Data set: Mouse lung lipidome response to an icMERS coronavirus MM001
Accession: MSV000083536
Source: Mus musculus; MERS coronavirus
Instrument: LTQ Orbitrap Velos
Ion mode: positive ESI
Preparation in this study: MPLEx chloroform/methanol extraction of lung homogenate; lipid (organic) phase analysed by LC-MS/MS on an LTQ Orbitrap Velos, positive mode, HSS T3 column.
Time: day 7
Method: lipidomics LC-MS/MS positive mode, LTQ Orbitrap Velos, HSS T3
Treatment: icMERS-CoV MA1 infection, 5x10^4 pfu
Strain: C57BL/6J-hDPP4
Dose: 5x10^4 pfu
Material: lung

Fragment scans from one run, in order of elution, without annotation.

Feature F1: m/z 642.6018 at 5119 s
95.0856 = 2; 109.1017 = 2; 111.1171 = 1; 133.0850 = 2; 255.2316 = 3; 296.8708 = 2; 298.1909 = 1; 474.3212 = 1; 513.2018 = 1; 552.7838 = 1; 555.5145 = 1; 603.1700 = 1; 625.5885 = 1; 642.5968 = 100

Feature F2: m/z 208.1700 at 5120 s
148.1115 = 1; 166.0862 = 1; 166.1228 = 1; 190.1585 = 1; 208.1693 = 100

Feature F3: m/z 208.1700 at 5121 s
116.9895 = 3; 138.1168 = 5; 148.1949 = 58; 149.0305 = 9; 151.0964 = 9; 158.1623 = 4; 162.2115 = 10; 165.0977 = 15; 166.1320 = 100; 167.1875 = 30; 180.2333 = 8; 190.2066 = 92; 191.1228 = 61; 193.0973 = 11

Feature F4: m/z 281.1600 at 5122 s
149.0281 = 10; 150.1294 = 11; 151.0503 = 11; 193.2260 = 3; 205.1115 = 25; 206.1039 = 47; 207.1161 = 100; 208.1511 = 5; 221.2215 = 13; 235.1626 = 6; 239.2392 = 5; 245.2751 = 11; 263.2921 = 50; 264.3178 = 13

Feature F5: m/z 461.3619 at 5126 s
83.0892 = 8; 99.0894 = 40; 141.0727 = 69; 149.0375 = 7; 155.1239 = 61; 288.0663 = 7; 289.1180 = 100; 303.0737 = 88; 307.2082 = 39; 321.2130 = 28; 401.3206 = 11; 403.2323 = 12; 443.3290 = 33; 444.2477 = 11

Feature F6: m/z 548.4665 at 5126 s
95.0856 = 88; 109.1017 = 100; 110.9170 = 45; 121.9307 = 57; 123.1179 = 72; 128.9898 = 50; 237.7804 = 54; 264.2709 = 63; 267.0106 = 59; 305.1383 = 77

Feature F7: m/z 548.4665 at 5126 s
461.3805 = 13; 462.5359 = 6; 464.4098 = 6; 474.3490 = 9; 475.4394 = 14; 485.3550 = 7; 488.4193 = 24; 489.4632 = 19; 490.4339 = 20; 512.4637 = 11; 513.4807 = 11; 530.5645 = 100; 531.5130 = 75; 540.1102 = 6

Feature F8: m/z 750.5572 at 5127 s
188.9166 = 100; 222.1545 = 74; 249.0670 = 86; 308.2974 = 91; 404.9564 = 86; 408.0242 = 87; 426.8080 = 85; 455.4569 = 96; 507.5054 = 85; 557.2358 = 89; 622.3535 = 80; 636.4347 = 85; 688.7454 = 81

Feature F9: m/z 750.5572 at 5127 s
662.4651 = 10; 663.6562 = 40; 664.6329 = 17; 665.5498 = 17; 690.5952 = 32; 691.3961 = 10; 692.4625 = 20; 706.1484 = 17; 707.8085 = 15; 714.5582 = 28; 731.9297 = 22; 732.7095 = 100; 733.7943 = 78; 741.4626 = 11

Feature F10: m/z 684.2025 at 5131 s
149.0449 = 29; 221.0840 = 42; 225.0427 = 30; 239.0948 = 17; 281.0515 = 11; 285.0098 = 20; 299.0618 = 18; 341.0180 = 64; 355.0699 = 65; 359.0283 = 100; 400.9836 = 12; 418.9946 = 7; 429.0883 = 37; 475.0039 = 7

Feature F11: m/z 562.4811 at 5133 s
95.0852 = 82; 97.1012 = 84; 102.1278 = 53; 109.1008 = 89; 111.1173 = 52; 121.1010 = 54; 123.1169 = 100; 264.0963 = 51; 280.7178 = 43; 335.0001 = 41; 346.3925 = 40; 398.8187 = 44; 406.3688 = 49; 495.2223 = 42

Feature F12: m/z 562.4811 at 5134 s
445.4905 = 10; 451.4547 = 7; 475.5103 = 14; 477.2593 = 11; 486.3792 = 7; 502.3602 = 18; 503.3647 = 15; 504.3490 = 22; 505.3693 = 13; 518.4916 = 8; 526.6536 = 15; 527.5119 = 8; 544.4155 = 83; 545.4706 = 100

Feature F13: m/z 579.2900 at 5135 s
239.2486 = 20; 267.2834 = 18; 301.1856 = 100; 494.2725 = 6; 503.5935 = 5; 518.7294 = 10; 519.4847 = 11; 520.5799 = 6; 521.3926 = 11; 543.5061 = 9; 560.7094 = 24; 561.5934 = 47; 562.5012 = 14; 571.6553 = 6

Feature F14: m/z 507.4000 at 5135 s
95.0855 = 81; 97.1014 = 100; 107.0849 = 35; 109.1012 = 92; 123.1173 = 75; 135.1195 = 39; 138.0704 = 33; 151.1477 = 52; 189.9755 = 33; 243.0167 = 79; 271.0470 = 89; 279.1399 = 34; 371.1671 = 39; 489.3388 = 34

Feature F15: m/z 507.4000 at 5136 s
225.0917 = 5; 371.1558 = 5; 423.3940 = 5; 433.4278 = 5; 445.5073 = 7; 447.4440 = 24; 448.4184 = 8; 449.2528 = 14; 461.4821 = 9; 463.3105 = 8; 464.3475 = 5; 471.5593 = 10; 489.4886 = 100; 490.5275 = 16

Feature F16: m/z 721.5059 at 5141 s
367.2880 = 9; 465.3989 = 12; 547.5852 = 8; 591.4587 = 13; 595.4064 = 30; 647.5756 = 17; 661.6022 = 44; 662.5530 = 13; 663.6257 = 24; 685.7020 = 17; 702.7686 = 32; 703.6992 = 100; 704.6440 = 62; 705.5808 = 9

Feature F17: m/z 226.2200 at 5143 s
72.1026 = 8; 126.1433 = 2; 142.0656 = 3; 150.1987 = 3; 153.1271 = 12; 155.1845 = 4; 166.2035 = 100; 180.1653 = 9; 181.2202 = 11; 183.1731 = 3; 185.0643 = 14; 190.2185 = 5; 191.2072 = 4; 208.2354 = 52

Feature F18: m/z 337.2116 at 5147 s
95.0852 = 52; 99.1111 = 38; 107.0859 = 53; 109.1012 = 70; 121.1012 = 54; 123.0805 = 79; 138.0008 = 68; 179.0267 = 90; 225.7866 = 34; 249.1451 = 100; 249.1844 = 68; 277.1723 = 52; 319.2050 = 75; 323.3172 = 41

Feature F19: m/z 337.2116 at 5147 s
217.2016 = 7; 223.2328 = 9; 235.2289 = 6; 237.2153 = 13; 249.2228 = 17; 275.2948 = 11; 277.3044 = 55; 279.1322 = 18; 280.2313 = 8; 291.2655 = 8; 295.2696 = 20; 301.3403 = 8; 319.2756 = 100; 320.3976 = 22

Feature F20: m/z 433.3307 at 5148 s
98.9843 = 100; 149.0232 = 15; 154.1200 = 3; 208.9526 = 6; 210.9494 = 6

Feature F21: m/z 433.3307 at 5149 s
99.1152 = 19; 127.1181 = 65; 141.1174 = 82; 149.0499 = 23; 154.1906 = 23; 275.1124 = 100; 289.2536 = 88; 293.2545 = 29; 307.2742 = 31; 321.0053 = 84; 323.0374 = 63; 373.1051 = 12; 415.3437 = 49; 416.2781 = 30

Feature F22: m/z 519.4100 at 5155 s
195.1894 = 6; 255.0992 = 8; 313.1734 = 7; 387.3126 = 11; 431.3687 = 8; 445.3665 = 15; 459.3104 = 28; 460.3099 = 8; 461.3317 = 30; 473.5031 = 11; 475.4044 = 7; 483.5023 = 13; 501.4338 = 100; 502.5121 = 25

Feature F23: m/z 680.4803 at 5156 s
383.3316 = 6; 552.4818 = 5; 593.4149 = 9; 595.4489 = 7; 596.2347 = 5; 608.4996 = 7; 620.4824 = 16; 622.5004 = 16; 623.3806 = 10; 624.4438 = 28; 645.7673 = 6; 661.9791 = 15; 662.6030 = 98; 663.6216 = 100

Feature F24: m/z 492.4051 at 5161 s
357.2644 = 11; 407.3204 = 13; 419.3972 = 10; 432.3293 = 37; 433.2949 = 27; 434.2603 = 33; 435.3192 = 12; 436.4249 = 10; 446.3450 = 10; 447.5228 = 89; 456.4024 = 10; 457.3086 = 16; 474.4939 = 96; 475.4065 = 100

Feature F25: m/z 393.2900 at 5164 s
113.0983 = 18; 114.0989 = 14; 149.0011 = 36; 150.0065 = 36; 151.0284 = 28; 168.1155 = 13; 279.2760 = 16; 280.2178 = 33; 281.1899 = 68; 333.2519 = 25; 335.2352 = 26; 357.3871 = 16; 375.2905 = 100; 376.2562 = 25

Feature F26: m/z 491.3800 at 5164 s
95.0852 = 57; 109.1005 = 55; 115.1047 = 30; 123.0414 = 67; 137.1315 = 31; 176.1022 = 29; 197.0773 = 100; 269.1365 = 39; 269.8705 = 33; 285.1313 = 58; 329.1561 = 36; 362.2068 = 37; 417.2153 = 90; 470.1534 = 32

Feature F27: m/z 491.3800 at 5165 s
197.1457 = 7; 389.4565 = 7; 403.4216 = 10; 407.2353 = 7; 417.3926 = 13; 431.3692 = 31; 433.2704 = 33; 434.4111 = 9; 435.3262 = 10; 447.4342 = 9; 455.5300 = 13; 473.4525 = 100; 474.4462 = 33; 482.9238 = 7

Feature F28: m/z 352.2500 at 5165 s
121.0886 = 90; 122.0964 = 41; 123.0801 = 77; 152.0693 = 35; 164.1074 = 43; 204.1366 = 51; 222.1480 = 59; 232.1340 = 57; 270.2436 = 88; 282.1589 = 100; 334.2058 = 39; 334.2299 = 39

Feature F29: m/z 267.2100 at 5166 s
98.9844 = 1; 123.0805 = 2; 169.0857 = 3; 193.1697 = 35; 223.9951 = 1; 224.9787 = 11; 249.1987 = 1; 267.2069 = 100

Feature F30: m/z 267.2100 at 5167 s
123.1069 = 13; 155.0873 = 4; 163.1246 = 4; 169.1343 = 19; 193.2251 = 100; 207.2104 = 20; 208.1660 = 5; 209.1412 = 15; 211.2313 = 13; 225.1619 = 11; 231.2127 = 14; 239.2338 = 7; 249.2439 = 79; 250.1301 = 11

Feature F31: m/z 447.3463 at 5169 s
83.1069 = 2; 85.1035 = 20; 99.0668 = 17; 141.1068 = 68; 149.0728 = 6; 289.1342 = 100; 307.2119 = 29

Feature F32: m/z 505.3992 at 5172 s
337.3321 = 4; 359.3366 = 4; 417.4549 = 10; 431.3102 = 5; 445.3273 = 19; 447.3533 = 12; 448.2731 = 4; 459.4526 = 8; 462.5309 = 5; 469.5114 = 10; 471.3934 = 4; 487.4585 = 100; 488.3542 = 10; 497.1273 = 22

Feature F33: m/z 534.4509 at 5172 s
94.0776 = 43; 106.9179 = 53; 148.0468 = 39; 159.8193 = 51; 303.1868 = 40; 340.0140 = 46; 346.2683 = 46; 366.6583 = 43; 398.9146 = 44; 415.8601 = 81; 474.8734 = 100

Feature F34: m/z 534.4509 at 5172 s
269.2816 = 10; 414.4330 = 7; 447.4417 = 35; 449.3209 = 8; 450.0661 = 8; 461.3782 = 8; 474.3345 = 22; 475.3754 = 23; 476.3768 = 40; 477.3586 = 8; 498.5424 = 12; 499.5175 = 10; 516.4830 = 100; 517.5135 = 62

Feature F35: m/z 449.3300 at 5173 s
85.0547 = 17; 141.1335 = 45; 142.1120 = 45; 143.1645 = 15; 289.1513 = 30; 290.2669 = 100; 291.2180 = 74; 309.1683 = 16; 371.2403 = 6; 389.3954 = 15; 391.3207 = 14; 413.3956 = 7; 431.3343 = 65; 432.3719 = 40

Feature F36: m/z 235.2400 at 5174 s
118.1226 = 100; 132.1382 = 6

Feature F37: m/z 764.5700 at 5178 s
97.1004 = 5; 102.1277 = 100; 137.9630 = 5; 167.1410 = 5; 184.0728 = 10; 283.2634 = 6; 284.8798 = 5; 359.0953 = 5; 463.8673 = 5; 467.3896 = 5; 499.0132 = 5; 713.9097 = 6; 743.0539 = 5; 746.7698 = 6

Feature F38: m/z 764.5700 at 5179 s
465.6578 = 10; 491.5877 = 12; 493.5839 = 28; 547.8512 = 10; 623.7297 = 23; 650.7245 = 10; 679.3928 = 21; 704.7369 = 42; 705.7554 = 13; 706.4338 = 17; 729.8984 = 13; 746.1675 = 30; 746.8011 = 100; 747.8331 = 80

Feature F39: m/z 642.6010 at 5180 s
95.0859 = 2; 97.1015 = 2; 106.9530 = 2; 123.1162 = 1; 127.0962 = 1; 142.0783 = 1; 187.1464 = 1; 255.2300 = 2; 345.7960 = 1; 349.0620 = 1; 419.3904 = 1; 435.9590 = 1; 618.5267 = 1; 642.5970 = 100

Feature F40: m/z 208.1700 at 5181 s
148.1121 = 1; 166.0863 = 1; 166.1225 = 1; 166.1587 = 1; 190.1588 = 1; 208.1693 = 100

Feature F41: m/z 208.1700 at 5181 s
99.1052 = 5; 116.1240 = 14; 149.1734 = 14; 151.1921 = 13; 166.1850 = 100; 167.2151 = 28; 180.2338 = 53; 181.2035 = 4; 191.2228 = 63; 192.2117 = 4

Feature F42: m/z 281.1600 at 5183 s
123.1274 = 3; 149.1105 = 8; 150.0609 = 8; 151.0753 = 13; 205.1660 = 30; 206.1646 = 46; 207.1251 = 100; 221.2043 = 11; 223.1863 = 4; 235.2438 = 7; 239.2990 = 4; 245.2855 = 6; 246.2650 = 3; 263.2722 = 48

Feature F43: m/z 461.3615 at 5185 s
109.1010 = 3; 137.0566 = 5; 149.0233 = 100; 167.0332 = 3; 175.8949 = 3; 181.0835 = 5; 195.0990 = 7; 197.0781 = 4; 229.0094 = 3; 255.1196 = 10; 269.1353 = 5; 329.1562 = 5; 387.1761 = 3; 387.2016 = 3

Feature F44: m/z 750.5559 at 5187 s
95.0854 = 100; 102.1293 = 76; 367.3506 = 60; 453.4482 = 94; 487.7827 = 100

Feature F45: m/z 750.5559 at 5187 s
364.3198 = 10; 390.3353 = 14; 663.8461 = 26; 665.4580 = 18; 690.5566 = 23; 691.5857 = 13; 692.7717 = 11; 706.6929 = 14; 707.7556 = 9; 714.7087 = 8; 715.6874 = 15; 731.9404 = 13; 732.7804 = 100; 733.9661 = 48

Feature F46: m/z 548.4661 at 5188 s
99.9188 = 42; 106.9130 = 68; 109.1008 = 100; 148.1207 = 46; 172.8652 = 42; 175.1480 = 44; 228.8773 = 51; 240.0474 = 42; 255.7269 = 43; 274.0653 = 44; 305.1385 = 54; 305.8436 = 41; 475.3163 = 48; 530.4457 = 57

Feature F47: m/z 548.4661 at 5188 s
305.3108 = 9; 344.8666 = 7; 461.1975 = 17; 463.3789 = 11; 471.4382 = 8; 475.3292 = 12; 488.4428 = 22; 489.4215 = 26; 490.3827 = 24; 505.4392 = 12; 512.7505 = 8; 513.4795 = 17; 530.5247 = 100; 531.5006 = 88

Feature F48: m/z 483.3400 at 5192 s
227.0836 = 20; 301.3000 = 11; 329.3092 = 12; 351.3347 = 11; 365.3793 = 10; 395.2589 = 9; 423.2813 = 50; 424.2745 = 17; 425.2541 = 35; 426.3148 = 9; 437.4538 = 10; 447.2846 = 10; 465.3710 = 100; 466.4492 = 54

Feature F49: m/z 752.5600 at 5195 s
364.4371 = 10; 392.4328 = 12; 453.4213 = 9; 479.5477 = 8; 481.4685 = 6; 665.6808 = 10; 667.5393 = 9; 692.6047 = 13; 694.6122 = 16; 709.6674 = 7; 716.6547 = 9; 717.7761 = 13; 734.8142 = 100; 735.8055 = 83

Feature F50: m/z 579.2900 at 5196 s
267.3371 = 10; 301.1622 = 100; 494.3091 = 3; 513.5659 = 3; 517.5092 = 3; 518.6776 = 4; 519.4742 = 17; 520.5020 = 4; 521.3751 = 9; 543.5685 = 5; 560.6755 = 18; 561.5708 = 38; 562.5325 = 12; 571.0373 = 5

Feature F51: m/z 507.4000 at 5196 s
95.0852 = 60; 97.1011 = 44; 109.1010 = 72; 111.1169 = 54; 112.0751 = 39; 123.1157 = 52; 137.1317 = 78; 151.1483 = 49; 243.0171 = 100; 271.0493 = 79; 371.1621 = 62; 447.3823 = 40; 448.1489 = 41; 489.4668 = 76

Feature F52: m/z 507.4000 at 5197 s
335.4127 = 6; 353.3370 = 5; 371.2355 = 6; 419.3499 = 12; 425.3471 = 7; 433.4401 = 8; 445.4395 = 8; 447.4212 = 30; 448.3608 = 11; 449.3915 = 20; 461.4596 = 6; 471.4091 = 14; 489.4767 = 100; 490.3847 = 24

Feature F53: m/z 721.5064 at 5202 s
533.4171 = 9; 534.5648 = 9; 595.5300 = 30; 634.6062 = 9; 636.4852 = 9; 647.5254 = 11; 661.4508 = 61; 662.5776 = 8; 663.4536 = 14; 685.4469 = 16; 702.6935 = 33; 703.7389 = 100; 704.6681 = 42; 705.4685 = 9

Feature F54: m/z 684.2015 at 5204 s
149.0448 = 33; 167.0555 = 8; 221.0838 = 39; 223.0629 = 7; 225.0426 = 31; 239.0946 = 20; 281.0508 = 11; 285.0094 = 19; 299.0624 = 17; 341.0178 = 62; 355.0693 = 65; 359.0281 = 100; 400.9831 = 11; 429.0877 = 37

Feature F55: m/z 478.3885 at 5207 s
391.3693 = 23; 393.2503 = 7; 404.3026 = 6; 411.4218 = 7; 418.4438 = 22; 419.3813 = 18; 420.3828 = 21; 421.1494 = 9; 433.2597 = 13; 442.3297 = 10; 443.2536 = 8; 460.4125 = 100; 461.3713 = 76; 462.2238 = 6

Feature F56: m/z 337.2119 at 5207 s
109.1014 = 33; 127.1054 = 16; 135.1175 = 19; 165.1121 = 16; 178.1732 = 14; 179.0269 = 50; 221.1181 = 21; 249.1460 = 32; 249.1871 = 16; 296.8355 = 16; 297.0612 = 14; 319.1480 = 17; 319.2067 = 23; 337.2161 = 100

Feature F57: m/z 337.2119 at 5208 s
95.1268 = 7; 137.1353 = 6; 179.0541 = 10; 217.2625 = 6; 237.2218 = 9; 249.0909 = 14; 277.1849 = 73; 279.1404 = 12; 281.2682 = 7; 291.2586 = 10; 293.3162 = 5; 295.2204 = 20; 319.2230 = 100; 320.2318 = 22

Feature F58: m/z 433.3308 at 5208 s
98.9842 = 100; 109.1011 = 2; 149.0232 = 16; 154.1200 = 6; 208.9528 = 13; 210.9497 = 16

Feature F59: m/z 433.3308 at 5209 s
85.0977 = 27; 99.1071 = 18; 127.0622 = 48; 141.0956 = 63; 275.1333 = 76; 289.1508 = 100; 293.2392 = 27; 307.1940 = 21; 320.9589 = 71; 322.9510 = 50; 373.1835 = 14; 375.2884 = 14; 415.3310 = 47; 416.2587 = 25

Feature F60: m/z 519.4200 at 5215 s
195.2272 = 9; 255.1751 = 9; 313.1944 = 9; 371.2955 = 8; 387.3341 = 12; 431.3560 = 8; 443.4185 = 7; 445.3154 = 13; 459.3277 = 30; 461.2900 = 20; 475.5213 = 8; 483.5393 = 12; 501.4574 = 100; 502.2837 = 18
